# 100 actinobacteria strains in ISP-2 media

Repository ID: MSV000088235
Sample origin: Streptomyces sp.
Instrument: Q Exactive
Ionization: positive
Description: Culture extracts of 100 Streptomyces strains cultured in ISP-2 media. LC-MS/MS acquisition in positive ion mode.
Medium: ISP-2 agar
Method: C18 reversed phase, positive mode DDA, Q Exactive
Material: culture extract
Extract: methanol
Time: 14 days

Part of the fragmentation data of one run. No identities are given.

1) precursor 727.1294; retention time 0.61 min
158.9966, 79; 213.0070, 47; 231.0179, 67; 273.0278, 189; 291.0389, 437; 314.0549, 124
333.0496, 995; 334.0532, 88; 345.0497, 331; 357.0497, 67; 381.0710, 84; 387.0597, 241
407.0587, 54; 435.0813, 158; 477.1010, 591; 478.1052, 59; 495.1077, 174; 521.0906, 999
522.0935, 124; 539.0944, 393; 683.1409, 73; 727.1346, 305

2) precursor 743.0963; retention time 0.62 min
228.9799, 156; 245.9825, 150; 246.9901, 532; 258.9901, 154; 270.9902, 999; 277.0007, 465
289.0008, 574; 301.9722, 175; 313.0012, 258; 319.0115, 573; 331.0111, 160; 337.0219, 679
361.0214, 402; 375.0005, 262; 379.0327, 301; 423.0222, 207; 451.0531, 270; 469.0637, 201
507.0434, 162; 525.0533, 191; 537.0536, 221; 555.0649, 715

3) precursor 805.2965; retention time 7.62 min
123.0805, 7; 177.0636, 13; 298.9730, 9; 324.9883, 10; 343.2358, 13; 345.2515, 69
346.2558, 7; 361.2463, 107; 362.2496, 12; 363.2624, 19; 364.0116, 17; 379.2581, 16
380.0312, 17; 405.0372, 26; 422.0418, 14; 423.0492, 11; 439.0450, 20; 450.0347, 15
467.0392, 335; 468.0423, 31; 745.2748, 9; 805.2963, 999

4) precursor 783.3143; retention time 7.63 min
100.0758, 11; 127.0867, 19; 145.0972, 26; 339.0302, 13; 339.2645, 33; 340.0375, 12
355.0254, 10; 399.0516, 677; 400.0545, 62; 401.0672, 37; 417.0621, 18; 427.0465, 146
428.0503, 19; 445.0571, 999; 446.0599, 108; 638.2403, 24; 765.3035, 13; 783.3143, 232

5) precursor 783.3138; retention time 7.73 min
111.0806, 13; 123.0418, 17; 123.0805, 30; 127.0866, 21; 129.1021, 17; 145.0973, 17
276.9905, 18; 339.2650, 28; 399.0515, 593; 400.0545, 70; 401.0670, 40; 413.0670, 16
417.0617, 20; 427.0464, 150; 428.0471, 16; 443.0616, 15; 445.0570, 999; 446.0601, 113
459.0721, 34; 460.1147, 19; 638.2365, 20; 783.3153, 231

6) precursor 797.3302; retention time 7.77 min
100.0757, 10; 127.0867, 22; 145.0973, 21; 338.0222, 10; 339.0302, 20; 339.2645, 28
340.0378, 12; 355.0253, 16; 357.0410, 13; 413.0673, 718; 414.0701, 64; 415.0827, 36
431.0775, 17; 441.0621, 142; 442.0660, 19; 459.0728, 999; 460.0757, 105; 652.2559, 22
779.3193, 13; 797.3298, 250

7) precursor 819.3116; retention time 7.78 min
123.0807, 8; 148.0736, 9; 298.9737, 10; 324.9890, 9; 343.2364, 13; 345.2518, 69
361.2466, 109; 362.2501, 12; 363.2627, 11; 364.0121, 16; 379.2574, 13; 380.0309, 26
419.0536, 26; 420.0616, 13; 436.0572, 11; 437.0655, 13; 453.0595, 18; 464.0518, 11
481.0550, 337; 482.0583, 41; 715.2776, 11; 819.3121, 999

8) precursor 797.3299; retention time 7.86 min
100.0756, 12; 127.0867, 22; 145.0973, 25; 353.2801, 22; 399.0517, 656; 400.0547, 53
401.0674, 30; 413.0671, 167; 414.0681, 13; 415.0823, 13; 417.0616, 21; 427.0467, 134
428.0503, 17; 440.0771, 14; 441.0623, 29; 445.0572, 999; 446.0599, 96; 459.0728, 204
460.0751, 19; 652.2560, 30; 779.3187, 24; 797.3300, 309

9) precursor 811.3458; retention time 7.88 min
127.0866, 19; 145.0972, 21; 338.0226, 10; 339.0301, 20; 339.2643, 28; 355.0252, 17
357.0405, 14; 427.0828, 731; 428.0858, 75; 429.0984, 36; 445.0933, 21; 455.0776, 131
456.0815, 19; 473.0884, 999; 474.0912, 110; 666.2716, 23; 793.3347, 13; 811.3453, 246

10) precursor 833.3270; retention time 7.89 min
162.0890, 8; 298.9723, 8; 324.9882, 11; 343.2358, 10; 345.2515, 66; 361.2468, 103
362.2502, 13; 363.2623, 23; 364.0128, 15; 379.2573, 16; 380.0309, 22; 433.0696, 29
434.0758, 8; 450.0724, 10; 451.0809, 15; 467.0760, 18; 478.0663, 9; 495.0705, 378
496.0738, 38; 715.2776, 12; 745.2770, 8; 833.3277, 999

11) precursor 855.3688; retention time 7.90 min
353.0460, 132; 355.0243, 84; 355.0621, 54; 367.2959, 56; 371.0566, 192; 385.0353, 70
399.0516, 565; 400.0551, 59; 401.0662, 57; 427.0471, 52; 443.0779, 681; 444.0806, 62
445.0568, 245; 471.0733, 178; 473.0889, 94; 489.0835, 999; 490.0859, 107; 593.5506, 47
594.5552, 168; 595.5569, 49; 811.3462, 177; 855.3712, 433

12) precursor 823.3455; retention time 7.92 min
100.0758, 14; 127.0867, 20; 129.1020, 10; 145.0972, 23; 338.0225, 11; 339.0303, 14
340.0378, 11; 355.0249, 20; 365.2801, 22; 413.0673, 724; 414.0706, 65; 415.0828, 35
431.0774, 13; 441.0622, 140; 442.0685, 15; 458.0816, 15; 459.0728, 999; 460.0759, 97
485.0898, 12; 678.2705, 24; 823.3457, 241

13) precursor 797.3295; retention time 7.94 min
100.0757, 16; 123.0415, 25; 127.0866, 40; 145.0974, 39; 339.0301, 20; 353.2801, 24
399.0516, 879; 400.0548, 83; 401.0663, 36; 413.0669, 87; 417.0622, 26; 427.0465, 192
428.0500, 31; 440.0775, 22; 444.0639, 17; 445.0572, 999; 446.0597, 123; 459.0729, 173
460.0758, 20; 652.2570, 46; 779.3196, 26; 797.3300, 430

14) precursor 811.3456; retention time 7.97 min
127.0868, 20; 145.0973, 27; 339.0306, 25; 353.2799, 27; 399.0521, 19; 413.0672, 689
414.0702, 62; 415.0827, 31; 427.0827, 167; 431.0778, 19; 441.0622, 135; 442.0658, 17
445.0569, 23; 454.0940, 16; 455.0767, 26; 459.0727, 999; 460.0756, 111; 473.0883, 199
474.0920, 29; 666.2715, 29; 793.3361, 18; 811.3452, 300

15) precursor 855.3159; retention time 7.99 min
100.0758, 25; 123.0417, 39; 123.0804, 25; 127.0866, 32; 129.1025, 26; 145.0972, 27
339.0301, 34; 355.0251, 64; 356.0289, 24; 385.0357, 61; 386.0391, 36; 445.0391, 912
446.0425, 110; 447.0544, 41; 473.0346, 115; 491.0450, 999; 492.0476, 116; 593.5500, 31
594.5538, 167; 595.5574, 37; 770.3379, 29; 855.3151, 199

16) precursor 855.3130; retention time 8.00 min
109.1013, 37; 123.0418, 53; 145.0974, 39; 339.0305, 40; 355.0262, 71; 356.0294, 38
385.0361, 77; 386.0395, 52; 387.0418, 32; 399.0513, 57; 445.0388, 976; 446.0424, 80
447.0549, 53; 473.0343, 147; 491.0449, 999; 492.0482, 133; 593.5516, 48; 594.5544, 223
595.5552, 72; 770.3356, 31; 811.3433, 67; 855.3160, 222

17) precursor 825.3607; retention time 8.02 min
100.0758, 12; 127.0867, 17; 145.0972, 25; 339.0303, 25; 339.2644, 32; 355.0252, 17
357.0407, 13; 441.0986, 733; 442.1015, 87; 443.1139, 37; 459.1090, 18; 469.0936, 127
470.0975, 21; 487.1041, 999; 488.1070, 132; 680.2878, 24; 807.3514, 16; 825.3612, 268

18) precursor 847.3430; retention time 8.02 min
123.0420, 9; 176.1049, 9; 177.0638, 11; 298.9726, 9; 324.9884, 10; 343.2362, 13
345.2517, 45; 361.2465, 96; 362.2497, 10; 363.2627, 14; 364.0126, 15; 379.2581, 11
380.0316, 23; 447.0852, 28; 465.0963, 14; 481.0916, 17; 487.1033, 8; 492.0836, 12
509.0859, 323; 510.0889, 35; 715.2769, 13; 847.3432, 999

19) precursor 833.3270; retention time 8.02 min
134.0577, 8; 324.9884, 10; 364.0121, 17; 371.2671, 15; 373.2828, 65; 380.0305, 15
389.2778, 121; 390.2817, 12; 391.2935, 17; 404.0300, 7; 405.0374, 26; 406.0457, 8
407.2885, 14; 422.0398, 10; 423.0483, 14; 439.0440, 16; 450.0358, 12; 467.0392, 323
468.0420, 26; 743.3111, 10; 815.3213, 8; 833.3276, 999

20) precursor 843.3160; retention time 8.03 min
109.1011, 20; 123.0419, 26; 123.0806, 21; 127.0866, 17; 145.0969, 29; 251.1258, 17
339.0308, 22; 353.2804, 17; 355.0255, 23; 366.0178, 21; 441.0988, 17; 445.0392, 829
446.0418, 87; 447.0544, 53; 463.0495, 20; 473.0347, 158; 474.0378, 19; 487.1039, 19
491.0447, 999; 492.0475, 139; 698.2407, 22; 843.3170, 222

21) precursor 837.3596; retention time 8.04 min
100.0754, 11; 127.0867, 20; 145.0973, 21; 339.0306, 22; 340.0382, 11; 355.0262, 18
357.0402, 11; 365.2806, 20; 427.0830, 733; 428.0863, 77; 429.0988, 35; 445.0940, 14
455.0779, 122; 456.0814, 18; 468.1098, 11; 472.0977, 10; 473.0887, 999; 474.0918, 116
692.2874, 20; 819.3504, 12; 837.3611, 246

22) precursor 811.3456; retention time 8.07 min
100.0758, 11; 127.0867, 19; 145.0973, 26; 339.0303, 16; 355.0253, 12; 367.2959, 27
399.0516, 635; 400.0544, 61; 401.0673, 37; 413.0674, 49; 417.0623, 16; 427.0466, 140
427.0811, 11; 428.0506, 17; 440.0782, 10; 445.0571, 999; 446.0599, 101; 459.0726, 52
473.0884, 14; 666.2705, 19; 793.3342, 14; 811.3457, 244

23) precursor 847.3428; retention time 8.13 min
148.0734, 8; 298.9728, 10; 324.9881, 9; 364.0120, 14; 371.2668, 16; 373.2828, 60
380.0309, 16; 389.2779, 115; 390.2814, 15; 391.2938, 18; 393.0154, 8; 407.2888, 16
419.0541, 31; 420.0604, 10; 437.0645, 14; 453.0597, 16; 464.0521, 11; 481.0549, 338
482.0577, 35; 743.3082, 13; 829.3328, 9; 847.3434, 999

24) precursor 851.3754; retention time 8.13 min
100.0756, 12; 127.0868, 18; 145.0973, 27; 339.0303, 23; 340.0370, 11; 355.0262, 14
356.0330, 11; 357.0410, 14; 365.2808, 20; 441.0987, 755; 442.1016, 83; 443.1144, 32
459.1093, 16; 469.0937, 123; 470.0971, 23; 482.1244, 14; 487.1042, 999; 488.1072, 113
591.5351, 12; 706.3056, 21; 833.3625, 15; 851.3769, 264

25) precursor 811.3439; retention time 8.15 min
123.0417, 27; 123.0804, 13; 137.0574, 14; 145.0973, 35; 339.0312, 16; 340.0379, 14
356.0337, 15; 367.2962, 31; 399.0516, 616; 400.0547, 58; 401.0676, 30; 413.0683, 20
427.0468, 145; 427.0829, 47; 445.0572, 999; 446.0598, 97; 459.0722, 26; 473.0883, 71
551.5058, 17; 666.2722, 24; 793.3348, 18; 811.3450, 250

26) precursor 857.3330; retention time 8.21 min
100.0757, 14; 127.0867, 24; 145.0972, 23; 339.0302, 18; 355.0250, 19; 366.0179, 15
367.2959, 36; 368.0333, 13; 397.0361, 11; 444.0486, 21; 445.0394, 831; 446.0421, 80
447.0554, 46; 463.0504, 11; 473.0344, 142; 474.0381, 21; 486.0667, 18; 491.0451, 999
492.0477, 102; 712.2594, 26; 839.3223, 17; 857.3334, 233

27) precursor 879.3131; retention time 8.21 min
123.0417, 19; 123.0807, 13; 324.9897, 13; 336.0168, 15; 371.2665, 12; 373.2831, 71
380.0303, 22; 389.2781, 65; 391.2938, 20; 404.0299, 14; 406.0110, 13; 408.0261, 21
465.0624, 78; 466.0647, 76; 467.0702, 15; 494.0616, 22; 511.0677, 65; 512.0703, 85
513.0273, 234; 513.0719, 32; 514.0293, 24; 879.3145, 999

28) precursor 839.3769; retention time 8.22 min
100.0758, 11; 127.0867, 18; 145.0972, 22; 339.0302, 20; 340.0374, 11; 355.0254, 17
357.0404, 11; 367.2958, 28; 427.0829, 730; 428.0860, 74; 429.0985, 34; 445.0938, 15
455.0778, 132; 456.0817, 18; 473.0885, 999; 474.0914, 116; 694.3025, 23; 821.3665, 15
839.3768, 253

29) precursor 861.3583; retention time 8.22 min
162.0892, 8; 298.9725, 8; 324.9883, 9; 364.0119, 16; 371.2666, 11; 373.2829, 54
380.0310, 20; 389.2778, 108; 390.2816, 10; 391.2936, 18; 407.2881, 16; 432.0616, 8
433.0701, 31; 434.0764, 9; 450.0719, 10; 451.0787, 13; 467.0756, 16; 478.0675, 9
495.0705, 332; 496.0737, 37; 743.3111, 8; 861.3590, 999

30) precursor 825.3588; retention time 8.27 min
123.0419, 32; 145.0975, 25; 367.2961, 37; 399.0517, 36; 413.0674, 643; 413.0958, 24
414.0712, 79; 415.0839, 27; 427.0815, 34; 441.0624, 131; 441.0987, 103; 445.0580, 65
459.0397, 27; 459.0730, 999; 460.0760, 108; 469.0944, 33; 473.0887, 50; 487.1048, 139
488.1060, 29; 565.5200, 54; 807.3521, 26; 825.3616, 294

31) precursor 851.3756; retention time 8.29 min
123.0414, 18; 127.0862, 26; 145.0966, 21; 339.0296, 32; 340.0366, 16; 355.0240, 17
357.0399, 30; 367.2950, 24; 385.0354, 23; 413.0677, 55; 439.0822, 671; 440.0856, 86
441.0966, 41; 457.0930, 23; 459.0727, 69; 467.0766, 124; 485.0875, 999; 486.0914, 126
487.1016, 21; 706.3021, 31; 833.3651, 18; 851.3768, 304

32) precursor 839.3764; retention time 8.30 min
123.0418, 39; 145.0974, 39; 339.0301, 50; 355.0251, 25; 357.0414, 24; 413.0672, 496
414.0691, 43; 415.0831, 34; 427.0829, 675; 428.0861, 86; 429.0994, 35; 441.0626, 86
441.0987, 34; 455.0777, 147; 459.0728, 727; 460.0759, 80; 473.0886, 999; 474.0915, 104
487.1031, 51; 694.3057, 37; 821.3684, 34; 839.3773, 493

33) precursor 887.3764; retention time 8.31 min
127.0865, 14; 145.0972, 17; 339.0305, 20; 340.0377, 13; 349.2851, 13; 355.0252, 17
356.0325, 13; 357.0409, 16; 366.0172, 12; 367.2964, 37; 475.0832, 868; 476.0861, 104
477.0988, 51; 503.0782, 140; 504.0819, 22; 516.1102, 24; 521.0886, 999; 522.0919, 146
562.1150, 11; 742.3015, 15; 869.3647, 19; 887.3768, 287

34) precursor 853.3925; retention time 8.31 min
100.0757, 11; 127.0866, 15; 145.0972, 23; 339.0302, 23; 340.0373, 10; 355.0251, 15
357.0406, 14; 367.2956, 30; 441.0984, 713; 442.1014, 72; 443.1139, 31; 459.1087, 14
469.0934, 129; 470.0976, 20; 487.1039, 999; 488.1068, 114; 708.3185, 24; 835.3809, 17
853.3921, 299

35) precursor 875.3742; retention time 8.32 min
176.1046, 9; 283.0195, 8; 324.9885, 8; 364.0118, 16; 371.2672, 12; 373.2829, 45
380.0306, 16; 389.2777, 97; 390.2805, 10; 391.2934, 21; 407.2882, 11; 446.0772, 9
447.0852, 26; 464.0876, 7; 465.0952, 11; 481.0914, 15; 492.0832, 11; 509.0858, 317
510.0888, 36; 550.1111, 7; 857.3641, 7; 875.3745, 999

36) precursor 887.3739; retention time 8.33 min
123.0417, 34; 127.0871, 16; 145.0971, 21; 237.1099, 18; 339.0295, 25; 355.0266, 16
357.0409, 20; 366.0166, 19; 367.2964, 18; 475.0474, 24; 475.0829, 827; 475.1081, 16
475.1180, 18; 476.0868, 65; 477.0979, 51; 503.0781, 125; 516.1059, 16; 521.0884, 999
522.0906, 108; 742.3049, 27; 877.7992, 18; 887.3758, 340

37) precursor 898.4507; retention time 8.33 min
127.0867, 17; 145.0971, 22; 339.0292, 16; 357.0427, 17; 367.2956, 40; 441.0989, 427
442.1023, 26; 443.1130, 18; 469.0938, 183; 470.0980, 21; 485.1066, 15; 487.1042, 875
488.1074, 96; 593.5493, 15; 708.3192, 21; 751.3222, 21; 835.3814, 41; 852.3985, 25
853.3088, 21; 853.3926, 999; 853.4792, 20; 854.3957, 261

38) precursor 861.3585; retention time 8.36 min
123.0416, 21; 195.0994, 9; 197.0789, 9; 336.0174, 8; 364.0128, 20; 380.0316, 14
389.2781, 9; 399.2982, 15; 401.3149, 54; 405.0384, 30; 406.0449, 8; 417.3093, 106
418.3126, 13; 419.3252, 11; 435.3209, 17; 439.0449, 14; 450.0369, 20; 467.0394, 284
468.0419, 25; 495.0709, 23; 503.0997, 8; 861.3587, 999

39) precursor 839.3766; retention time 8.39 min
100.0756, 13; 127.0868, 23; 145.0974, 23; 338.0225, 15; 339.0308, 19; 395.3278, 28
399.0519, 627; 400.0548, 62; 401.0674, 29; 413.0673, 27; 417.0627, 13; 427.0468, 147
427.0829, 97; 428.0499, 16; 445.0573, 999; 446.0602, 104; 455.0773, 21; 459.0735, 39
473.0889, 139; 474.0911, 24; 694.3031, 28; 839.3773, 272

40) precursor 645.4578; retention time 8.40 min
115.0755, 12; 123.0418, 41; 123.0806, 11; 137.0574, 13; 137.0964, 8; 177.0896, 7
181.0838, 12; 183.0625, 7; 195.0994, 7; 197.0787, 18; 209.0786, 8; 237.1099, 11
255.1207, 8; 267.1197, 8; 329.1570, 9; 341.1581, 11; 502.3622, 26; 532.3725, 262
533.3766, 39; 615.4464, 69; 616.4516, 17; 645.4570, 999

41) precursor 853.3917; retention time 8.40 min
123.0418, 24; 127.0866, 23; 145.0974, 27; 339.0300, 28; 385.0364, 19; 427.0834, 151
428.0865, 23; 441.0987, 693; 442.1019, 69; 443.1135, 25; 455.0782, 33; 459.0730, 22
469.0937, 121; 470.0984, 24; 473.0888, 233; 474.0917, 28; 487.1042, 999; 488.1071, 106
593.5506, 114; 708.3187, 27; 835.3815, 30; 853.3920, 400

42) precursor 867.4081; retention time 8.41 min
123.0418, 19; 127.0868, 21; 145.0972, 36; 289.9987, 14; 339.0304, 19; 355.0251, 14
367.2976, 25; 441.0992, 63; 455.1143, 730; 456.1177, 75; 457.1297, 35; 469.0934, 16
473.1230, 20; 483.1094, 130; 484.1148, 26; 487.1041, 113; 488.1050, 19; 501.1199, 999
502.1235, 151; 722.3362, 28; 849.3976, 17; 867.4078, 315

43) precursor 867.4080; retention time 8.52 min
123.0417, 12; 127.0865, 17; 145.0973, 17; 339.0299, 15; 355.0256, 14; 395.3274, 18
427.0831, 674; 428.0863, 71; 429.0989, 35; 441.0990, 21; 445.0931, 21; 455.0780, 140
456.0839, 14; 468.1100, 16; 473.0887, 999; 474.0917, 131; 487.1025, 33; 722.3336, 32
849.3976, 23; 867.4084, 269

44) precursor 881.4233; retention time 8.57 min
100.0757, 15; 127.0865, 14; 145.0975, 29; 339.0298, 30; 355.0254, 19; 357.0408, 19
385.0358, 10; 395.3273, 31; 441.0986, 730; 442.1015, 77; 443.1144, 30; 469.0938, 143
470.0970, 15; 482.1246, 13; 487.1041, 999; 488.1070, 133; 736.3504, 21; 863.4122, 17
881.4237, 305

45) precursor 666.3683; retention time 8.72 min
108.8749, 24; 109.8870, 29; 204.1716, 23; 215.1432, 32; 223.0520, 64; 271.2058, 76
279.1143, 54; 312.6598, 35; 335.1770, 84; 378.7506, 26; 433.1544, 35; 453.1223, 78
509.1859, 355; 510.1908, 49; 565.2482, 69; 566.2511, 44; 621.3114, 999; 622.3159, 189
641.4813, 28

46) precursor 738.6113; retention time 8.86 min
132.1019, 101; 183.1115, 26; 199.1807, 197; 200.1647, 56; 217.9113, 36; 227.1757, 223
245.1863, 999; 246.1893, 51; 312.7019, 33; 312.7162, 30; 403.2919, 25; 421.3798, 195
449.3741, 631; 450.3764, 91; 466.4005, 102; 467.3842, 57; 485.4515, 26; 510.3030, 28
565.8276, 32; 580.4681, 90; 590.3853, 27; 693.5497, 32

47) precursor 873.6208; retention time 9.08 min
125.0483, 13; 192.2346, 12; 253.1043, 18; 313.1382, 12; 315.1566, 24; 419.1999, 12
441.2659, 21; 441.2980, 999; 442.3010, 120; 455.2808, 29; 455.3136, 938; 455.3460, 33
456.3164, 108; 482.3250, 34; 496.3402, 32; 502.1526, 15; 533.9231, 13; 770.5955, 16

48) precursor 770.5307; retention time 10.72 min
120.9663, 85; 158.9644, 35; 226.9518, 357; 331.2613, 51; 345.2767, 94; 346.2801, 21
347.2930, 56; 359.2927, 25; 362.9264, 65; 427.2213, 34; 429.2385, 20; 441.2383, 61
443.2533, 52; 593.5145, 169; 594.5195, 45; 615.4965, 527; 616.4996, 103; 629.5103, 29
713.4739, 999; 714.4776, 275; 727.4889, 34; 770.5262, 60

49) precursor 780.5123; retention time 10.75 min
123.0416, 13; 158.9642, 34; 167.9795, 18; 181.9955, 999; 182.9984, 13; 223.0222, 16
226.9518, 70; 240.0383, 15; 240.9671, 15; 303.1908, 132; 317.2063, 38; 320.8639, 17
388.8502, 17; 443.2538, 20; 465.2346, 83; 508.2785, 21; 522.2931, 56; 621.5030, 23
723.4559, 192; 724.4599, 57; 737.4939, 14; 780.5117, 780

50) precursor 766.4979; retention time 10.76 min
123.0417, 20; 132.9873, 17; 158.9645, 37; 166.0217, 28; 167.9802, 17; 181.9955, 999
226.9517, 93; 240.0373, 21; 240.9676, 52; 289.9077, 16; 303.1912, 88; 317.2067, 48
429.2382, 24; 437.2054, 32; 451.2200, 66; 465.2359, 18; 494.2634, 31; 508.2780, 28
607.4910, 16; 709.4395, 230; 710.4446, 37; 766.4974, 855
